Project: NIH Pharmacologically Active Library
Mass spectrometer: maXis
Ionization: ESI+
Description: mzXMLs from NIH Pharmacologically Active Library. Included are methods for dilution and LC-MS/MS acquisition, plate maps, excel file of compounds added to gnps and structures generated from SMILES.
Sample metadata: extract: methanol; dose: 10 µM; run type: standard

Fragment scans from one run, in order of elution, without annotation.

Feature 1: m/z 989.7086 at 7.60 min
{537.3905, 1000} {479.2645, 681} {363.1703, 607} {419.2320, 319} {538.3926, 316} {143.0138, 243} {307.1072, 195} {364.1724, 149} {480.2693, 135} {420.2361, 110} {475.2911, 104} {329.2123, 84} {476.3006, 84} {251.0470, 64}

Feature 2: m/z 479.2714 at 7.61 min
{251.0469, 1000} {252.0497, 486} {307.1080, 396} {308.1079, 388} {364.1787, 355} {309.1067, 343} {253.0509, 322} {121.0192, 257} {274.1411, 257} {252.2908, 237} {145.0563, 200} {213.1650, 200} {381.3051, 192} {153.0676, 188}

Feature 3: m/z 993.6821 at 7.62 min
{537.3920, 1000} {479.2677, 644} {538.3976, 381} {363.1686, 325} {480.2707, 242} {307.1071, 204} {143.0146, 146} {364.1742, 140} {539.3877, 126} {519.2606, 125} {419.2367, 119} {251.0486, 103} {365.1749, 79} {475.2868, 77}

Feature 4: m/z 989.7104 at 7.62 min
{363.1705, 1000} {419.2303, 541} {307.1075, 528} {479.2676, 395} {537.3906, 393} {364.1752, 370} {143.0141, 306} {251.0463, 201} {420.2357, 199} {329.2135, 191} {475.2956, 190} {308.1118, 158} {538.3956, 124} {519.2610, 100}

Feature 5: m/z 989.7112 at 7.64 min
{363.1693, 1000} {307.1075, 578} {419.2324, 540} {364.1758, 318} {143.0150, 312} {475.2939, 237} {420.2309, 152} {329.2108, 141} {251.0459, 125} {308.1067, 123} {476.2956, 102} {519.2604, 95} {537.3900, 87} {421.2347, 80}

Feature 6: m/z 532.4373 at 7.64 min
{363.1551, 1000} {143.0131, 960} {104.9991, 866} {115.0206, 488} {251.0371, 398} {106.9964, 303} {161.0210, 299} {363.1805, 289} {369.2036, 289} {529.5227, 289} {144.0166, 264} {216.9798, 259} {252.0511, 259} {143.0447, 249}

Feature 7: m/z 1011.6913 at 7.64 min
{537.3911, 1000} {538.3937, 465} {497.2789, 119} {539.3979, 111} {441.2104, 72} {540.3897, 56} {495.2605, 52} {419.2288, 48} {226.9507, 36} {363.1701, 35} {517.2286, 35} {519.2543, 31} {442.2332, 30} {498.2736, 29}

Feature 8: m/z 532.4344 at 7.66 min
{104.9989, 1000} {143.0139, 768} {251.0421, 518} {115.0215, 467} {363.1656, 453} {234.9975, 319} {122.0019, 308} {529.4072, 243} {530.4245, 225} {123.0072, 221} {166.8951, 217} {151.1647, 203} {106.0004, 199} {253.0400, 192}

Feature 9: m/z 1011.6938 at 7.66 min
{537.3909, 1000} {538.3963, 287} {497.2741, 122} {441.2120, 80} {539.3968, 65} {495.2671, 64} {519.2614, 49} {143.0187, 45} {540.3721, 43} {537.2467, 33} {363.1726, 32} {496.2588, 32} {369.2117, 31} {540.4059, 30}

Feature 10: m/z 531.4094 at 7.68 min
{105.0004, 1000} {143.0160, 758} {529.4080, 758} {185.0981, 283} {363.1840, 245} {119.0108, 196} {161.0261, 171} {75.0640, 152} {115.0183, 149} {124.1217, 149} {142.9590, 147} {180.8524, 147} {235.1656, 147} {250.9140, 147}

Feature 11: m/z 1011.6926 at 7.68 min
{537.3914, 1000} {538.3937, 409} {497.2775, 122} {539.3937, 116} {495.2678, 82} {540.3983, 62} {143.0130, 54} {441.2049, 52} {498.2816, 50} {499.2837, 41} {357.2386, 39} {537.7530, 38} {496.2599, 38} {149.0630, 37}

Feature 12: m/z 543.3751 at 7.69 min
{162.9308, 1000} {273.0328, 879} {234.9580, 846} {540.3831, 835} {541.4478, 736} {329.0993, 725} {218.9987, 626} {364.2245, 615} {198.1170, 604} {442.2170, 593} {541.3897, 593} {110.8440, 571} {236.9974, 571} {134.9400, 561}

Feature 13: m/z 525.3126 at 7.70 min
{275.1142, 1000} {523.5871, 986} {207.1948, 945} {523.4042, 820} {101.0737, 778} {253.8706, 764} {182.0590, 750} {229.1533, 736} {47.9600, 708} {281.2219, 708} {259.1399, 695} {522.3294, 695} {133.1019, 681} {522.5834, 667}

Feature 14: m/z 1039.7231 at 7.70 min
{537.3914, 1000} {538.3951, 563} {525.3080, 251} {539.3909, 239} {526.3098, 192} {143.0183, 101} {537.4859, 83} {275.1143, 77} {276.1298, 72} {531.3943, 69} {544.3798, 62} {540.3882, 52} {239.1134, 51} {515.1871, 49}

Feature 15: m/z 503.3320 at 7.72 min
{501.3732, 1000} {235.0588, 808} {173.1367, 705} {363.1845, 692} {151.1478, 680} {355.3715, 666} {177.1589, 641} {231.2084, 641} {291.1095, 628} {447.2751, 615} {147.1109, 602} {382.1993, 602} {500.5225, 602} {119.0413, 590}

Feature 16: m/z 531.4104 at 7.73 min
{143.0141, 1000} {104.9983, 956} {529.4263, 259} {363.1721, 247} {251.0477, 240} {115.0201, 212} {144.0165, 168} {363.2003, 148} {162.1369, 138} {107.0775, 133} {94.0833, 131} {145.0155, 128} {171.1091, 128} {281.2020, 128}

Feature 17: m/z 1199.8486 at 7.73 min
{537.3906, 1000} {538.3960, 290} {685.4365, 260} {539.3937, 116} {686.4347, 111} {519.2682, 43} {689.2614, 43} {243.0910, 32} {534.0075, 30} {519.2365, 27} {546.8613, 27} {581.4197, 27} {313.2750, 27} {664.6484, 26}

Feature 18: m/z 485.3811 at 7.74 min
{55.0673, 1000} {54.9507, 914} {334.3792, 914} {483.3683, 914} {131.0911, 862} {123.1171, 828} {388.2153, 793} {95.0918, 776} {105.0686, 776} {420.3204, 759} {208.8945, 707} {441.3514, 707} {109.0996, 690} {135.1134, 690}

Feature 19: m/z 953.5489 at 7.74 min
{563.2183, 1000} {107.0494, 774} {619.2815, 732} {731.4217, 652} {163.1104, 587} {205.1239, 568} {620.2844, 507} {537.3991, 488} {564.2313, 380} {143.0144, 371} {732.4106, 343} {675.3436, 329} {415.1704, 296} {439.3383, 296}

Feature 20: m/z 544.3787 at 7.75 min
{233.0159, 1000} {331.1175, 987} {423.1531, 987} {218.9739, 939} {160.0981, 759} {119.0826, 747} {511.1634, 686} {205.0062, 651} {123.1259, 638} {140.9317, 626} {164.9342, 626} {287.9980, 626} {236.9412, 602} {463.1700, 602}

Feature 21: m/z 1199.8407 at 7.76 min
{537.3922, 1000} {685.4347, 240} {538.3959, 237} {539.3922, 124} {687.4416, 69} {686.4337, 48} {540.4025, 41} {452.2733, 34} {517.9448, 30} {118.0662, 28} {407.6975, 28} {442.2301, 27} {501.5074, 25} {691.5731, 25}

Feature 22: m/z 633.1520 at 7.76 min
{633.1448, 1000} {122.0978, 378} {357.0563, 309} {631.4294, 287} {357.7018, 278} {301.0525, 270} {225.0758, 257} {630.5666, 244} {225.0522, 222} {107.0713, 209} {243.0755, 209} {284.0697, 200} {529.7891, 196} {589.4381, 196}

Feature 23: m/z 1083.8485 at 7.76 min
{569.4335, 1000} {570.4352, 424} {363.2653, 321} {364.2747, 138} {571.4423, 126} {1081.8486, 88} {537.3956, 82} {219.1712, 80} {251.1387, 74} {307.2036, 72} {163.1147, 61} {252.1375, 40} {239.1844, 40} {513.3699, 40}

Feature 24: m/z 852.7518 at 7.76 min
{143.0142, 1000} {329.2086, 157} {330.2131, 102} {319.2926, 91} {89.0075, 90} {120.0948, 82} {338.3423, 82} {135.1234, 81} {809.0157, 79} {184.1707, 75} {537.3783, 75} {144.0488, 71} {227.2039, 70} {629.5590, 70}

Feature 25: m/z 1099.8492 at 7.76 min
{219.1685, 1000} {220.1794, 956} {1099.8639, 734} {143.0108, 595} {580.3505, 487} {537.3905, 430} {538.1506, 418} {538.3669, 354} {330.1707, 342} {538.3940, 342} {412.1383, 323} {481.3618, 323} {291.2023, 310} {329.2178, 310}

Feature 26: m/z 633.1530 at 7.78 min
{631.4434, 1000} {356.0621, 657} {268.9815, 482} {122.0965, 438} {65.8967, 380} {248.1316, 372} {175.1539, 350} {227.0401, 350} {299.0508, 343} {343.0150, 336} {373.1366, 336} {537.3726, 336} {175.0064, 328} {207.0229, 328}

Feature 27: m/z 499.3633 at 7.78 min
{499.3586, 1000} {497.2752, 438} {231.2023, 344} {198.1002, 197} {285.2280, 182} {123.1132, 179} {162.1343, 168} {298.6878, 168} {135.1176, 158} {163.1394, 158} {165.1258, 158} {369.2087, 158} {481.4706, 158} {259.2424, 154}

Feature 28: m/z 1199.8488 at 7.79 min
{537.3927, 1000} {538.3951, 437} {539.3960, 260} {685.4226, 143} {686.4335, 126} {540.3867, 122} {537.2593, 49} {731.3892, 36} {383.8547, 32} {209.1994, 30} {397.9064, 30} {661.1069, 30} {687.4431, 30} {596.8298, 29}

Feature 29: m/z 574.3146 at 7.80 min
{116.0150, 1000} {543.2631, 711} {445.1888, 511} {347.1760, 487} {242.9836, 465} {240.9568, 435} {299.0503, 427} {235.0501, 400} {409.1470, 395} {417.1958, 384} {291.1137, 333} {361.1362, 319} {447.1847, 313} {537.2910, 311}

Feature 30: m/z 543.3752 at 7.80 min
{540.3918, 1000} {162.9337, 914} {543.3744, 571} {541.3857, 510} {541.4354, 429} {231.0018, 409} {180.9470, 359} {218.9942, 359} {105.9558, 308} {234.9501, 308} {160.9149, 303} {216.9828, 303} {235.9935, 298} {352.6852, 298}

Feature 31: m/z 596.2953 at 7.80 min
{596.2887, 1000} {497.2821, 134} {498.2789, 118} {441.2116, 88} {593.3581, 84} {228.9711, 80} {122.0899, 78} {133.0987, 77} {426.7880, 76} {587.9742, 76} {187.0747, 74} {177.1597, 70} {394.3925, 70} {84.8738, 65}

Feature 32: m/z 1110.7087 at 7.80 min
{596.2895, 1000} {597.2932, 371} {598.2976, 146} {497.2835, 90} {537.3931, 65} {599.2972, 40} {538.3917, 23} {499.2896, 23} {539.3895, 23} {505.0835, 21}

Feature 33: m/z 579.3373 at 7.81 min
{537.3047, 1000} {240.9573, 856} {242.9592, 460} {577.3288, 375} {168.9362, 354} {411.1358, 346} {538.3096, 316} {118.0109, 304} {136.0318, 249} {116.0161, 236} {135.1187, 236} {147.1202, 232} {409.1520, 228} {539.3021, 228}

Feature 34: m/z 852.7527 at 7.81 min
{143.0151, 1000} {329.1884, 197} {161.0251, 184} {566.3901, 153} {510.3217, 147} {537.3730, 147} {273.1859, 145} {162.0329, 140} {491.3648, 132} {145.0103, 126} {159.1373, 124} {338.3428, 124} {89.0028, 121} {339.3361, 121}

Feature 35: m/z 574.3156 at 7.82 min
{240.9597, 1000} {537.3099, 929} {116.0153, 866} {305.0789, 769} {445.1957, 642} {168.9364, 522} {291.1129, 422} {368.1382, 410} {299.0487, 403} {409.1453, 381} {259.1695, 362} {379.1395, 354} {446.2025, 343} {222.9428, 325}

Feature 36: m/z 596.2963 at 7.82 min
{596.2874, 1000} {497.2663, 146} {161.1374, 109} {207.2281, 109} {481.2527, 107} {147.1127, 103} {498.3071, 97} {477.8529, 91} {235.1170, 89} {248.1569, 89} {479.4946, 89} {227.2009, 84} {269.2070, 84} {140.0164, 82}

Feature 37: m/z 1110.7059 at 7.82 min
{596.2891, 1000} {597.2908, 525} {537.3926, 284} {598.2936, 180} {538.3939, 113} {599.2861, 90} {137.1298, 54} {543.3575, 54} {593.3243, 51} {522.3434, 49} {497.2752, 48} {597.5794, 48} {514.8149, 46} {230.0811, 43}

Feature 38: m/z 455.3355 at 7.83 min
{455.3327, 1000} {121.1034, 300} {122.1055, 267} {253.9342, 250} {190.0157, 233} {287.1239, 233} {167.0112, 225} {246.1792, 225} {165.1592, 208} {411.2498, 204} {279.1697, 200} {324.2230, 200} {107.0796, 196} {95.0821, 192}

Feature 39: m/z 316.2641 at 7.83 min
{316.2602, 1000} {300.2329, 539} {107.0455, 308} {154.0171, 279} {154.0714, 258} {262.0525, 243} {230.1520, 228} {301.2274, 228} {260.0518, 219} {197.0773, 216} {281.1086, 165} {298.2101, 159} {299.1423, 159} {286.2152, 156}

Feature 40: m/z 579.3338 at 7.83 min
{537.3096, 1000} {240.9583, 627} {538.3130, 528} {409.1367, 359} {242.9525, 350} {577.3403, 313} {411.1456, 268} {410.1462, 212} {577.4452, 189} {579.3329, 184} {170.9355, 164} {539.3471, 161} {129.0640, 144} {317.3288, 144}

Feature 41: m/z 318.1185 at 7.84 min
{316.2581, 1000} {260.0556, 795} {316.1229, 759} {167.0395, 745} {107.0498, 686} {243.0538, 533} {147.0745, 467} {123.0783, 423} {300.2433, 416} {154.0226, 401} {262.0519, 401} {85.8947, 387} {196.0801, 387} {103.0484, 372}

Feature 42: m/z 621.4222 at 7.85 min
{621.4213, 1000} {579.3098, 793} {619.4185, 553} {240.9631, 533} {409.1295, 507} {619.3724, 453} {222.9528, 367} {242.9537, 333} {224.9534, 320} {170.9351, 313} {179.1702, 307} {236.9824, 307} {225.0041, 300} {419.2276, 300}

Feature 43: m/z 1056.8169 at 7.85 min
{538.3959, 1000} {537.3939, 857} {539.3960, 616} {540.3946, 146} {541.3995, 33}

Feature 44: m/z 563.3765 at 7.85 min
{563.3791, 1000} {452.2225, 221} {473.3993, 217} {188.1382, 213} {171.1157, 205} {125.1372, 184} {197.0876, 180} {227.1559, 180} {278.2228, 180} {151.0670, 172} {215.1282, 172} {273.1507, 168} {123.0332, 164} {197.0289, 160}

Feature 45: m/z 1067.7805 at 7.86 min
{553.3604, 1000} {554.3697, 961} {537.3912, 840} {551.3303, 756} {552.3200, 500} {553.2919, 474} {336.1724, 372} {496.3326, 372} {282.0638, 365} {281.0552, 359} {537.0522, 346} {220.2112, 340} {391.1937, 333} {555.3788, 333}

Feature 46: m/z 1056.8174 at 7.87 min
{537.3932, 1000} {538.3969, 966} {539.3937, 512} {540.3927, 187} {541.3943, 30} {543.3748, 23}

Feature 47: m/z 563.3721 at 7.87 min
{563.3747, 1000} {179.0635, 327} {561.3671, 322} {561.3792, 303} {299.3108, 264} {197.0818, 250} {327.1718, 240} {391.2091, 236} {431.2900, 236} {121.0992, 231} {137.0109, 226} {136.0829, 216} {213.1038, 216} {239.0831, 216}

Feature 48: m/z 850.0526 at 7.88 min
{537.3860, 1000} {808.0088, 560} {143.0131, 497} {765.4871, 476} {178.1033, 392} {655.9583, 385} {771.0150, 385} {807.9756, 378} {675.4570, 371} {189.1385, 364} {340.1726, 364} {287.2046, 357} {200.1054, 350} {223.0556, 336}

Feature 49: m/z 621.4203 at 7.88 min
{242.9532, 1000} {240.9571, 696} {621.4197, 600} {410.1515, 585} {579.3266, 274} {578.3232, 262} {577.3367, 254} {168.9346, 237} {241.9579, 225} {411.1428, 207} {409.1396, 205} {619.4155, 205} {412.1388, 203} {170.9347, 163}

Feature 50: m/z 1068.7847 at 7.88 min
{537.3913, 1000} {553.3782, 995} {313.1745, 829} {554.3768, 829} {553.3178, 585} {539.3835, 542} {551.4055, 470} {555.3660, 437} {555.4352, 398} {539.4174, 370} {559.3072, 337} {193.0980, 293} {1020.9823, 293} {1065.7754, 287}

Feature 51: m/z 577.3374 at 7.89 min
{240.9548, 1000} {409.1454, 325} {168.9392, 316} {242.9509, 303} {290.2583, 277} {108.9141, 273} {222.9425, 255} {574.3998, 251} {186.9408, 242} {178.9294, 238} {143.0146, 234} {413.4154, 234} {149.1336, 225} {175.1405, 216}

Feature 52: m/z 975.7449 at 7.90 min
{975.7379, 1000} {957.7231, 629} {958.7230, 537} {537.3958, 363} {143.0155, 341} {191.1942, 237} {959.6960, 230} {424.3611, 219} {177.1614, 211} {247.2511, 182} {307.1085, 182} {858.5910, 178} {54.9300, 167} {391.2876, 163}

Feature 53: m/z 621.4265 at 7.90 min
{240.9575, 1000} {242.9556, 929} {621.4199, 857} {579.3232, 530} {409.1480, 500} {411.1398, 432} {577.3345, 405} {168.9361, 372} {578.3307, 292} {241.9577, 289} {170.9352, 217} {222.9455, 202} {407.6968, 202} {412.1409, 202}

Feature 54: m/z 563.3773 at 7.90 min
{563.3747, 1000} {561.3557, 351} {561.4126, 298} {561.3719, 258} {310.3153, 218} {282.2773, 210} {391.1891, 206} {490.4693, 206} {161.1371, 202} {111.1124, 194} {560.4116, 185} {107.0434, 181} {147.1153, 181} {159.0168, 181}

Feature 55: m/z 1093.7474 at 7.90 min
{409.1389, 1000} {577.3333, 959} {579.3334, 692} {578.3310, 689} {580.3299, 629} {411.1427, 500} {537.3796, 370} {240.9558, 319} {547.9548, 178} {582.3622, 178} {121.9821, 174} {352.7495, 167} {431.3517, 167} {581.4602, 167}

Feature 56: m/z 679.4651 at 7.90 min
{677.4303, 1000} {149.0457, 701} {613.3531, 678} {175.0089, 667} {162.0758, 598} {294.1984, 598} {620.4074, 552} {607.4129, 529} {538.4125, 517} {302.1893, 506} {255.1468, 483} {441.2170, 483} {673.1411, 483} {234.9549, 471}

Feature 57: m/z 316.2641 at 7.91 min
{316.2621, 1000} {300.2285, 523} {301.2361, 185} {286.2139, 131} {230.1533, 115} {245.1661, 81} {244.1749, 80} {139.0076, 77} {148.9485, 76} {162.9258, 69} {189.0754, 69} {260.0632, 69} {301.2835, 67} {174.0334, 65}

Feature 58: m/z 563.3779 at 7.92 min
{563.3714, 1000} {561.3978, 272} {349.1401, 188} {199.0874, 178} {232.1595, 172} {123.1125, 156} {561.3212, 156} {149.1283, 144} {311.2873, 144} {388.2444, 144} {215.1482, 141} {240.0713, 141} {379.3094, 141} {561.3557, 137}

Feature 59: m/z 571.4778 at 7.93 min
{370.3426, 1000} {115.0234, 859} {219.0103, 817} {321.2832, 789} {473.3595, 746} {151.0718, 704} {283.1642, 704} {497.2608, 704} {320.9087, 676} {139.1414, 648} {259.2293, 634} {569.4419, 634} {294.3178, 606} {569.4919, 606}

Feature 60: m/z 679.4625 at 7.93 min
{679.4579, 1000} {677.4437, 595} {538.3843, 497} {495.2592, 341} {380.3373, 324} {165.1155, 283} {640.4114, 283} {135.1209, 277} {170.0989, 272} {173.1260, 266} {174.1279, 266} {197.1431, 266} {177.0581, 260} {509.2598, 260}

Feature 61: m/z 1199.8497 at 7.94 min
{537.3923, 1000} {538.3973, 331} {539.3942, 188} {685.4369, 176} {686.4339, 72} {540.3945, 27} {687.4386, 26}

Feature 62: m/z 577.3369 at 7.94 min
{240.9563, 1000} {242.9528, 380} {222.9460, 286} {411.1462, 276} {409.1384, 260} {168.9346, 253} {411.1198, 208} {575.3354, 208} {575.4078, 208} {205.1913, 205} {172.1112, 188} {55.9288, 182} {165.1668, 182} {122.1054, 179}

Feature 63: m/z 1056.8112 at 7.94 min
{538.3969, 1000} {537.3936, 886} {539.3940, 496} {540.3950, 154} {541.3870, 29}

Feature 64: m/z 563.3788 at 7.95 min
{563.3760, 1000} {561.3820, 607} {137.1414, 237} {326.1969, 237} {560.3743, 234} {388.2403, 222} {222.1529, 210} {523.3836, 210} {107.0939, 206} {239.0918, 202} {191.1779, 195} {151.1087, 191} {162.1267, 191} {123.1104, 187}

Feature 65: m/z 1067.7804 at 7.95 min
{537.3923, 1000} {553.3643, 753} {551.4070, 451} {538.3915, 440} {555.3491, 380} {313.1834, 313} {554.3635, 296} {554.3532, 271} {553.4763, 246} {94.9637, 183} {556.3853, 183} {370.1974, 180} {357.0845, 176} {499.1653, 172}

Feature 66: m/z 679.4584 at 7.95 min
{538.4037, 1000} {677.4242, 907} {511.2559, 779} {677.4717, 662} {315.1730, 628} {537.3841, 605} {610.1341, 605} {471.4695, 535} {135.1118, 511} {185.1063, 511} {390.1824, 500} {677.3697, 500} {167.1372, 488} {291.1307, 488}

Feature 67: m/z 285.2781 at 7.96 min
{185.1173, 1000} {184.1097, 796} {240.1706, 537} {121.0959, 528} {157.0929, 519} {196.1026, 454} {198.1116, 454} {150.0910, 444} {214.1515, 444} {225.1476, 435} {144.0991, 417} {271.1342, 398} {146.0866, 380} {226.0774, 380}

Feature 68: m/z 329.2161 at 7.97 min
{162.9368, 1000} {224.1036, 314} {117.9387, 275} {122.9168, 275} {240.2619, 256} {284.1806, 256} {313.0604, 256} {167.9747, 251} {219.9722, 251} {312.2215, 251} {208.1043, 246} {232.1570, 246} {145.9399, 242} {210.1335, 242}

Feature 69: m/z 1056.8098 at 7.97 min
{538.3967, 1000} {537.3925, 940} {539.3950, 509} {540.3951, 160} {543.3686, 34} {541.3977, 31} {544.3817, 21}

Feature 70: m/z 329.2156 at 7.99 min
{162.9324, 1000} {144.9400, 550} {134.9402, 519} {160.1133, 496} {233.0159, 435} {120.9448, 420} {90.9096, 397} {235.9540, 397} {116.9303, 374} {153.9998, 366} {164.9368, 366} {229.1100, 366} {312.0785, 366} {313.2258, 359}

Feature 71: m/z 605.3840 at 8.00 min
{537.3950, 1000} {603.4105, 391} {364.2630, 319} {236.1559, 242} {392.3245, 214} {538.4288, 214} {602.0497, 194} {538.3893, 185} {137.1299, 181} {481.8119, 181} {271.9376, 173} {366.2220, 169} {562.4100, 169} {586.4220, 165}

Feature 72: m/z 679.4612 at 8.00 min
{679.4583, 1000} {607.3945, 437} {677.4521, 425} {455.1885, 409} {538.4016, 381} {676.8138, 376} {329.2130, 354} {175.0250, 348} {676.4650, 343} {512.2487, 326} {677.7773, 321} {279.6922, 304} {336.6872, 298} {511.2491, 298}

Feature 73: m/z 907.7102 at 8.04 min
{537.3929, 1000} {538.3959, 393} {393.2948, 123} {539.3969, 79} {394.2945, 40} {540.3982, 26}

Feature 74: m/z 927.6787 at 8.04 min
{537.3936, 1000} {538.3937, 302} {539.3931, 104} {413.2618, 75} {414.2664, 31} {301.1342, 31} {540.3970, 24}

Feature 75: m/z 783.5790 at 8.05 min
{393.2964, 1000} {413.2636, 596} {394.2973, 243} {414.2662, 151} {301.1396, 95} {189.0143, 47} {395.3004, 39} {302.1429, 33} {171.0068, 28} {122.0953, 26} {281.1702, 24}

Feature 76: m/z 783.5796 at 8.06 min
{393.2960, 1000} {413.2660, 477} {394.2993, 243} {414.2685, 173} {301.1400, 88} {281.1734, 42} {189.0148, 37} {395.3073, 31} {122.0938, 30} {302.1438, 29} {415.2706, 20}

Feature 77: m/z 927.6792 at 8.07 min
{537.3926, 1000} {538.3954, 319} {413.2641, 110} {539.3937, 108} {540.3873, 36} {414.2707, 32} {537.4919, 24} {369.2107, 20}

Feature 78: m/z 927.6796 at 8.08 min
{537.3906, 1000} {538.3965, 224} {413.2577, 119} {539.3935, 96} {924.0215, 89} {816.0573, 74} {770.5412, 71} {412.2397, 62} {419.0446, 62} {925.1118, 62} {473.2881, 61} {496.8342, 56} {792.0153, 56} {137.0950, 55}

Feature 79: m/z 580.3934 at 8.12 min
{122.0957, 1000} {124.0851, 608} {123.0905, 218} {107.0746, 65} {242.9626, 58} {240.9547, 52} {412.1426, 51} {347.1725, 49} {121.0587, 47} {481.2878, 47} {578.8745, 44} {105.0850, 43} {403.2379, 43} {79.0527, 39}

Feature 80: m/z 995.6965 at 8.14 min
{537.3925, 1000} {538.3965, 353} {539.3954, 115} {481.2795, 70} {482.2805, 40} {540.3990, 38} {535.3010, 24} {540.5087, 20}

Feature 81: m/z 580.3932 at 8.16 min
{122.0952, 1000} {465.2148, 435} {124.0848, 332} {123.0933, 238} {481.2873, 222} {409.1528, 217} {103.0483, 201} {259.0517, 182} {315.0999, 182} {410.1639, 182} {354.0932, 161} {107.0713, 159} {466.2142, 159} {353.0981, 152}

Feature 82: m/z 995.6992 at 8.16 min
{537.3938, 1000} {538.3970, 179} {539.3945, 134} {330.2801, 122} {482.2853, 102} {599.3326, 79} {948.3209, 79} {359.8656, 76} {419.2934, 72} {304.9883, 71} {481.2692, 71} {369.1986, 68} {507.3061, 68} {536.3741, 66}

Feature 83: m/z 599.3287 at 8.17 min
{599.3223, 1000} {561.9705, 45} {164.0959, 43} {446.5391, 42} {138.1035, 42} {407.4283, 41} {560.4286, 39} {220.2201, 38} {356.2991, 38} {580.4268, 38} {373.0024, 38} {597.5049, 36} {175.1488, 35} {261.0596, 35}

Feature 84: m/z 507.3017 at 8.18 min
{505.3318, 1000} {507.2944, 839} {129.9905, 341} {135.1142, 265} {465.2842, 265} {180.1867, 261} {284.1368, 256} {307.1508, 256} {326.2763, 218} {393.1803, 218} {489.2675, 218} {137.1765, 208} {123.1127, 204} {110.1078, 199}

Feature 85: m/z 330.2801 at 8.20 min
{330.2784, 1000} {314.2464, 455} {315.2507, 223} {300.2289, 146} {316.2489, 109} {230.1523, 99} {316.2567, 53} {274.2079, 41} {64.9037, 39} {150.1905, 38} {104.1040, 34} {124.0090, 32} {300.1870, 32} {240.2718, 31}

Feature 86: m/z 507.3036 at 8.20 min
{505.3338, 1000} {507.2999, 597} {504.4859, 497} {505.4191, 421} {451.2547, 363} {482.2978, 322} {504.4412, 316} {114.0121, 310} {205.2004, 298} {123.1350, 287} {139.0645, 281} {122.0969, 275} {158.9637, 257} {412.3210, 257}

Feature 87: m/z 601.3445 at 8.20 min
{601.3392, 1000} {599.3311, 144} {599.4868, 44} {309.1306, 38} {582.3553, 38} {117.0909, 33} {517.8100, 33} {203.1669, 32} {111.0205, 31} {388.0986, 31} {511.8802, 31} {417.4373, 30} {599.1923, 30} {151.1433, 29}

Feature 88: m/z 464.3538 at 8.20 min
{408.2879, 1000} {464.3506, 508} {219.1779, 406} {163.1115, 340} {135.1168, 320} {147.0821, 310} {352.2236, 305} {462.1820, 284} {409.2941, 279} {211.1361, 264} {206.9978, 254} {145.0926, 249} {226.0508, 244} {240.1832, 239}

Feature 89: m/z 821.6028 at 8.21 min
{821.5928, 1000} {158.0965, 243} {685.4297, 156} {162.1262, 133} {143.0738, 116} {129.9840, 110} {818.6017, 108} {378.2765, 105} {146.0796, 101} {184.8903, 99} {241.1064, 95} {175.9561, 91} {215.0819, 91} {567.8376, 89}

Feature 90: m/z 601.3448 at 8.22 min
{601.3387, 1000} {599.3190, 41} {395.1730, 16} {561.4413, 16} {424.3096, 16} {599.5226, 16} {550.4480, 15} {594.1751, 15} {344.3753, 15} {281.1093, 14} {161.1227, 14} {441.8797, 14} {523.0273, 14} {562.7744, 14}

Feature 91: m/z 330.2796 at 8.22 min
{330.2773, 1000} {315.2505, 555} {314.2471, 450} {245.1776, 380} {240.2686, 271} {134.0962, 203} {184.8658, 143} {95.0882, 131} {132.9233, 121} {189.1438, 119} {300.2329, 119} {156.0795, 111} {161.1833, 111} {121.1005, 109}
